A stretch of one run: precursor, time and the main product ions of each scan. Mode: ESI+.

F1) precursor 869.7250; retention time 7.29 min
m/z 848.6558 [100] | 811.6688 [59] | 184.0732 [26] | 813.6239 [4]

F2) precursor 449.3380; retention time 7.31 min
m/z 59.0630 [100] | 301.1421 [72] | 449.3421 [21] | 366.2612 [19] | 337.2839 [9] | 149.0244 [5] | 366.1868 [4] | 301.1735 [3] | 366.2167 [3] | 337.2235 [3] | 279.0900 [3]

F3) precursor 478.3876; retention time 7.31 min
m/z 301.1433 [100] | 88.1125 [97] | 366.2630 [37] | 449.3471 [22] | 449.3280 [19] | 478.3901 [16] | 337.2723 [13] | 279.0920 [10] | 337.2054 [9] | 449.3711 [7] | 337.2321 [7] | 149.0245 [5]

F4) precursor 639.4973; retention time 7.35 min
m/z 523.4725 [100] | 639.4965 [85] | 413.2676 [18] | 313.2738 [16] | 285.2426 [16] | 558.5056 [8]

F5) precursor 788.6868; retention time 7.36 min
m/z 184.0735 [100] | 773.6560 [55] | 755.6458 [3]

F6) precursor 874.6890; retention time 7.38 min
m/z 837.6383 [100] | 184.0734 [30] | 816.6407 [30] | 824.6507 [12] | 778.5480 [11] | 654.5529 [6] | 815.6318 [4]

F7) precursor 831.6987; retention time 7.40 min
m/z 831.6964 [100] | 773.6539 [45] | 821.6533 [32] | 184.0735 [26] | 762.5782 [10] | 638.5831 [6]

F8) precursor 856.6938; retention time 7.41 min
m/z 831.6961 [100] | 773.6500 [46] | 798.6392 [31] | 184.0733 [20] | 796.6422 [4]

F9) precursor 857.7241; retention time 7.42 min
m/z 799.6667 [100] | 798.6340 [31] | 831.6927 [27] | 184.0730 [23] | 773.6534 [10] | 796.6388 [5]

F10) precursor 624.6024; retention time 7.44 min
m/z 549.4886 [100] | 624.6036 [14] | 584.5256 [13] | 339.2896 [9] | 313.2753 [8] | 311.2584 [7] | 285.2440 [7]

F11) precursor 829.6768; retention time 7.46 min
m/z 829.6799 [100] | 795.6339 [86] | 736.5575 [25] | 184.0729 [23] | 612.5687 [11]

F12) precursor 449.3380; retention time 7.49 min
m/z 149.0232 [100] | 59.0628 [34] | 391.2809 [24] | 449.3397 [13] | 167.0338 [8] | 279.1604 [5] | 301.1395 [4]

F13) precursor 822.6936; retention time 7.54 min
m/z 813.6865 [100] | 184.0730 [64] | 763.5799 [42] | 639.5888 [20] | 809.6452 [15] | 795.6726 [6] | 762.5776 [3] | 810.6586 [3]

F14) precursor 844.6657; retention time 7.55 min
m/z 822.6494 [100] | 763.5782 [17] | 786.6010 [14] | 184.0723 [8] | 639.5892 [8] | 813.6844 [6] | 835.6678 [5] | 809.6502 [4]

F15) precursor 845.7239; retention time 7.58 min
m/z 787.6705 [100] | 184.0729 [22] | 845.7230 [18] | 824.6536 [16] | 840.6463 [14] | 835.6661 [5]

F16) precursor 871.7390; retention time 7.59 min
m/z 813.6875 [100] | 787.6732 [21] | 871.7410 [20] | 184.0729 [18] | 866.6672 [10] | 845.7184 [3]

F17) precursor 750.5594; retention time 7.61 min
m/z 750.5593 [100] | 579.5349 [90] | 339.2892 [43] | 625.5184 [39] | 601.5175 [38] | 660.5576 [34] | 643.5331 [21] | 636.5604 [17] | 694.5433 [17] | 337.2738 [15] | 88.1128 [14] | 619.5290 [9] | 636.5327 [7] | 361.2737 [5] | 575.5217 [4] | 287.2396 [3] | 269.2217 [3]

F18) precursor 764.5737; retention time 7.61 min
m/z 750.5598 [100] | 579.5320 [69] | 764.5715 [30] | 601.5214 [29] | 339.2927 [24] | 660.5593 [22] | 625.5195 [21] | 643.5319 [15] | 636.5569 [14] | 619.5261 [9] | 337.2769 [8] | 663.4717 [7] | 694.5320 [6] | 575.5042 [6] | 694.5592 [6] | 102.1280 [4] | 750.6572 [4]

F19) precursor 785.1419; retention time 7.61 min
m/z 780.5837 [100] | 750.5600 [49] | 389.3076 [41] | 579.5369 [30] | 764.5735 [29] | 392.2940 [18] | 660.5540 [14] | 184.0723 [10] | 601.5178 [10] | 339.2918 [7] | 625.5165 [6] | 643.5486 [5] | 639.5721 [4] | 639.5950 [4] | 512.3187 [4] | 307.3065 [3]

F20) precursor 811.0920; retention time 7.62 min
m/z 750.5814 [100] | 626.5868 [64] | 790.6650 [12] | 752.5769 [10] | 184.0729 [6] | 628.5945 [4] | 787.6750 [3] | 627.5891 [3] | 751.5780 [3]

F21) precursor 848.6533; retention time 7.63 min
m/z 835.6708 [100] | 848.6569 [67] | 776.5976 [34] | 652.6039 [22] | 184.0729 [11] | 790.6463 [11]

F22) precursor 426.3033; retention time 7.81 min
m/z 426.3086 [100] | 409.2801 [83] | 337.2205 [70] | 101.0599 [36] | 354.2505 [21] | 309.2298 [19] | 175.1310 [17] | 216.9746 [14] | 354.2763 [11] | 87.0450 [11] | 217.1387 [11] | 354.3691 [10] | 319.2325 [10] | 203.1271 [9] | 59.0521 [9] | 131.0703 [9] | 233.1704 [8] | 354.3280 [8] | 159.1069 [8] | 337.2594 [6] | 409.2360 [6] | 279.1768 [6]

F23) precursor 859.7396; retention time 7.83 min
m/z 801.6860 [100] | 859.7383 [24] | 184.0730 [18] | 756.5880 [12] | 750.5605 [4]

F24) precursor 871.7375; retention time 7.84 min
m/z 801.6860 [100] | 813.6855 [46] | 184.0728 [20] | 859.7358 [19]

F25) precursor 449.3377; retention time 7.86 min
m/z 413.2660 [100] | 59.0626 [83] | 449.3378 [30] | 391.2838 [21] | 149.0241 [18] | 412.2907 [8] | 301.1401 [6] | 395.2586 [5] | 279.1689 [3] | 167.0358 [3]

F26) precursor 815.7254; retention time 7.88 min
m/z 766.6567 [100] | 184.0733 [75] | 784.6667 [49] | 604.6037 [46] | 264.2691 [23] | 586.5893 [15] | 797.6761 [7] | 185.0745 [6] | 784.5585 [5] | 622.6168 [5] | 627.5384 [5] | 662.5710 [3] | 236.2376 [3]

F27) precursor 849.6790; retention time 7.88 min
m/z 815.6976 [100] | 849.6798 [53] | 184.0725 [21] | 766.6530 [16] | 790.6089 [7] | 784.6666 [6] | 604.6016 [4] | 784.5952 [4] | 666.6152 [3]

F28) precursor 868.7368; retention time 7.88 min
m/z 852.6857 [100] | 184.0725 [19] | 849.6780 [14] | 815.6981 [14] | 790.6072 [3]

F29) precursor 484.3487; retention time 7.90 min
m/z 149.0225 [100] | 313.2729 [92] | 151.0279 [43] | 150.0259 [31] | 205.0904 [15] | 207.0875 [12] | 484.3431 [8] | 101.0610 [7] | 313.1807 [5] | 313.1558 [5] | 467.3268 [5] | 206.0892 [4] | 313.3373 [4] | 217.1362 [4] | 281.1675 [4]

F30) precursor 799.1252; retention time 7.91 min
m/z 577.5220 [100] | 313.2741 [61] | 339.2910 [60] | 612.5573 [9]

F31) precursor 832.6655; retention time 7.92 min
m/z 823.6705 [100] | 764.5959 [59] | 832.6713 [57] | 640.6028 [38]

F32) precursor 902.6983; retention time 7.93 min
m/z 842.6680 [100] | 902.7010 [92] | 832.6677 [65] | 823.6637 [37] | 184.0726 [24] | 764.5933 [16] | 640.6019 [7]

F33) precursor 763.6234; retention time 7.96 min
m/z 617.5129 [100] | 633.4865 [82] | 763.6136 [30] | 184.0727 [4]

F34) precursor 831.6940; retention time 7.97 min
m/z 831.6985 [100] | 617.5128 [46] | 633.4839 [35] | 763.6191 [29] | 184.0728 [27] | 185.0767 [2] | 763.5282 [1]

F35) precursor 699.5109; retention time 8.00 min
m/z 653.5502 [100] | 643.5271 [89] | 671.5627 [33] | 688.5852 [32] | 617.5194 [28] | 678.6537 [27] | 339.2885 [19] | 652.5562 [13] | 389.3071 [8] | 688.5157 [7] | 315.2716 [6] | 601.5081 [6] | 678.4970 [5] | 678.4586 [5] | 652.6390 [5] | 579.5331 [4] | 667.4870 [4] | 580.5413 [3]

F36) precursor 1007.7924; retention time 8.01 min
m/z 776.6506 [100] | 617.5059 [44] | 184.0725 [27] | 1007.7981 [21] | 413.2695 [20] | 643.5262 [19] | 579.5364 [15] | 653.5612 [14] | 699.5025 [14] | 703.5657 [9] | 671.5638 [8] | 688.5851 [8] | 678.6526 [7] | 601.5205 [5] | 703.6070 [5] | 776.5526 [4]

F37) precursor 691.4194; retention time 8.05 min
m/z 679.6035 [100] | 603.5364 [54] | 413.2684 [53] | 301.1421 [19] | 603.5946 [17] | 691.4256 [16] | 627.5404 [15] | 662.5767 [15] | 341.3065 [15] | 645.5405 [8] | 621.6013 [4] | 621.5512 [4] | 287.2390 [4] | 585.5751 [3]

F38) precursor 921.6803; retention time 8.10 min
m/z 184.0727 [100] | 815.7023 [88] | 797.6910 [12] | 921.6915 [10] | 643.5250 [8] | 839.6881 [5] | 124.9996 [3]

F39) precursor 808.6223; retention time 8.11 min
m/z 780.6696 [100] | 628.6035 [80] | 780.5654 [41] | 264.2673 [39] | 602.5900 [36] | 646.6112 [23] | 262.2512 [23] | 704.6647 [22] | 184.0737 [12] | 610.5949 [11] | 620.6056 [10] | 646.5388 [9] | 780.6092 [7] | 704.5843 [7] | 721.5027 [5] | 584.5694 [5] | 639.5768 [5] | 250.2553 [5] | 745.6191 [5] | 749.5022 [5] | 600.6200 [4] | 600.5942 [4]

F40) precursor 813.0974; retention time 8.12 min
m/z 808.5912 [100] | 628.6061 [74] | 780.6630 [66] | 184.0738 [62] | 780.5732 [54] | 602.5936 [38] | 264.2694 [30] | 646.6055 [15] | 262.2538 [15] | 704.6821 [14] | 610.5982 [14] | 646.6417 [10] | 745.6357 [9] | 389.3041 [9] | 620.5858 [8] | 600.6122 [7] | 618.6005 [7] | 584.5935 [6] | 808.7002 [6] | 185.0710 [5] | 808.6622 [5] | 280.2653 [5]

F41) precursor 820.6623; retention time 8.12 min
m/z 813.6860 [100] | 808.5909 [56] | 184.0722 [55] | 780.6728 [48] | 628.6025 [41] | 602.5836 [16] | 780.5557 [13] | 646.6135 [12] | 762.6125 [11] | 264.2654 [10] | 262.2564 [8] | 780.5837 [8] | 704.6840 [7] | 186.0761 [7] | 185.0753 [6] | 811.0878 [5] | 813.5988 [5] | 737.5396 [4] | 610.5973 [4] | 597.4791 [4] | 721.4710 [4] | 721.4429 [3]

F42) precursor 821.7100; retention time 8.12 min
m/z 821.7043 [100] | 813.6864 [21] | 808.5916 [13] | 780.6752 [10] | 762.6334 [10] | 628.6023 [9] | 184.0737 [8] | 780.5717 [7] | 602.5903 [3] | 638.6406 [3] | 813.6116 [3] | 186.0765 [2] | 185.0790 [2] | 704.6788 [2] | 264.2704 [2] | 646.6151 [2] | 704.6503 [1] | 610.5858 [1] | 620.5898 [1] | 618.6199 [1] | 761.6248 [1] | 761.6528 [1]

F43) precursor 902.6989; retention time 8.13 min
m/z 902.7006 [100] | 880.7104 [56] | 898.6711 [19] | 184.0727 [11] | 815.6926 [8] | 841.7170 [8] | 837.6904 [5] | 838.6908 [5] | 843.6193 [3] | 839.5952 [3] | 778.6069 [3]

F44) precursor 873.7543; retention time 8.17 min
m/z 815.7003 [100] | 817.7087 [45] | 184.0729 [23] | 873.7520 [19]

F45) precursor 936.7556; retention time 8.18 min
m/z 878.7014 [100] | 815.7023 [31] | 936.7531 [26] | 184.0728 [10] | 873.7520 [8]

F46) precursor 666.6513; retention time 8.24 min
m/z 666.6470 [100] | 628.5526 [89] | 590.5925 [41] | 631.5692 [38] | 411.3519 [32] | 383.3174 [26] | 467.4114 [25] | 355.2868 [21] | 439.3818 [21] | 593.5482 [16] | 648.6275 [14] | 59.0622 [11] | 608.5971 [9] | 369.3383 [8] | 337.2755 [5] | 551.5053 [5] | 495.4380 [5] | 236.2387 [4] | 572.5809 [3]

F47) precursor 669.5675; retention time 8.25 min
m/z 666.6476 [100] | 631.5655 [46] | 628.5518 [38] | 648.6305 [18] | 590.5855 [17] | 59.0621 [11] | 411.3473 [10] | 369.3407 [9] | 467.4096 [8] | 383.3145 [7] | 439.3770 [6] | 593.5389 [5] | 608.5938 [5] | 355.2845 [4] | 337.2745 [4]

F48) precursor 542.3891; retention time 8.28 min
m/z 492.3997 [100] | 542.3921 [62] | 307.1061 [32] | 525.3683 [28] | 149.0239 [26] | 380.2784 [25] | 101.0609 [20] | 251.0428 [20] | 363.1673 [17] | 363.1902 [14] | 492.2482 [14] | 475.3060 [12] | 363.3163 [9] | 279.0941 [8] | 261.2081 [8] | 380.3899 [7] | 380.2578 [7] | 159.1021 [6] | 419.2443 [5]

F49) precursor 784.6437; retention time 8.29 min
m/z 413.2667 [100] | 337.2731 [30] | 301.1420 [30] | 691.4199 [26] | 448.3559 [19] | 691.5483 [19] | 184.0726 [17] | 631.5275 [13] | 643.6052 [8] | 631.5745 [8] | 656.5712 [3]

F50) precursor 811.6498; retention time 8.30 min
m/z 784.6064 [100] | 184.0725 [17] | 337.2735 [16] | 413.2665 [13] | 448.3550 [9] | 691.4161 [7] | 643.6003 [5] | 670.6201 [4]

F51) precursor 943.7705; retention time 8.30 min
m/z 811.6295 [100] | 943.7712 [84] | 784.6071 [45] | 184.0738 [7] | 337.2752 [7] | 670.6229 [5] | 413.2650 [4]

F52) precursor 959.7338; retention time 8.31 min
m/z 943.7673 [100] | 959.7310 [66] | 811.6297 [48] | 784.6133 [23] | 670.6247 [3]

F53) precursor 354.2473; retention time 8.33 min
m/z 301.1412 [100] | 352.3570 [15] | 337.2246 [10] | 354.2477 [6] | 59.0514 [5] | 87.0451 [4] | 352.2390 [3] | 300.1850 [3] | 352.2625 [3]

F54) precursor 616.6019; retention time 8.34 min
m/z 579.5367 [100] | 341.3067 [33] | 313.2753 [30] | 581.5436 [20] | 614.5682 [18] | 327.2910 [4] | 342.3103 [3] | 413.2703 [3]

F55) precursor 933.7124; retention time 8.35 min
m/z 870.7000 [100] | 834.6821 [98] | 933.7138 [49] | 184.0732 [14] | 829.7110 [4]

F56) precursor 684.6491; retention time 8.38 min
m/z 655.6331 [100] | 654.6371 [97] | 684.6460 [44] | 654.5692 [43] | 636.6264 [34] | 637.6311 [32] | 655.5887 [26] | 655.5621 [20] | 355.2829 [19] | 381.3001 [18] | 549.4916 [15] | 616.6049 [14] | 382.3000 [11] | 666.6415 [10] | 634.6156 [10] | 579.5290 [9] | 478.3922 [7] | 383.3130 [7] | 521.4567 [7] | 282.2789 [7] | 550.4898 [7] | 300.2914 [6]

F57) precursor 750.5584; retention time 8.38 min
m/z 579.5326 [100] | 750.5564 [36] | 694.5425 [20] | 654.6364 [9] | 684.6509 [8] | 655.6425 [7] | 88.1118 [6] | 654.5686 [5] | 637.6360 [4] | 655.5706 [4] | 636.6331 [4]

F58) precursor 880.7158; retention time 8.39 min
m/z 880.7146 [100] | 794.6867 [39] | 812.6915 [19] | 786.6008 [18] | 184.0723 [18] | 632.6328 [14] | 264.2669 [10] | 812.6376 [6] | 579.5333 [5] | 614.6235 [4] | 812.5935 [4] | 750.5574 [4] | 794.6005 [2] | 650.6400 [1]

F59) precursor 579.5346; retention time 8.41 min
m/z 301.1407 [100] | 579.5369 [94] | 369.3529 [24] | 149.0227 [7] | 151.0281 [5] | 150.0262 [5]

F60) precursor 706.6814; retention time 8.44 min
m/z 706.6846 [100] | 670.6151 [66] | 680.6711 [60] | 59.0626 [17] | 663.4537 [13] | 383.3168 [8] | 680.5712 [7] | 630.6213 [6] | 381.3030 [6] | 607.3899 [5] | 407.3184 [4] | 495.2754 [4] | 551.3314 [4] | 575.5072 [3] | 463.3786 [3] | 604.6119 [3] | 435.3486 [2] | 680.4790 [2] | 603.5442 [2]

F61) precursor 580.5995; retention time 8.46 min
m/z 534.5251 [100] | 516.5126 [29] | 264.2693 [25] | 301.1411 [18] | 302.1445 [17] | 580.6022 [14] | 294.2746 [7] | 380.2820 [7] | 268.2986 [4] | 562.5822 [3]

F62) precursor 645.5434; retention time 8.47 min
m/z 645.5505 [100] | 630.6208 [15] | 605.6058 [11] | 264.2686 [5] | 623.6161 [2] | 612.6086 [1] | 587.5989 [1] | 643.4956 [1] | 605.5377 [1] | 282.2807 [1] | 630.5627 [1] | 252.2696 [1]

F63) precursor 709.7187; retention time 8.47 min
m/z 369.3520 [100] | 698.6100 [68] | 645.5428 [21] | 709.7160 [15] | 663.5723 [10] | 88.1119 [7] | 295.2260 [6] | 161.1320 [3]

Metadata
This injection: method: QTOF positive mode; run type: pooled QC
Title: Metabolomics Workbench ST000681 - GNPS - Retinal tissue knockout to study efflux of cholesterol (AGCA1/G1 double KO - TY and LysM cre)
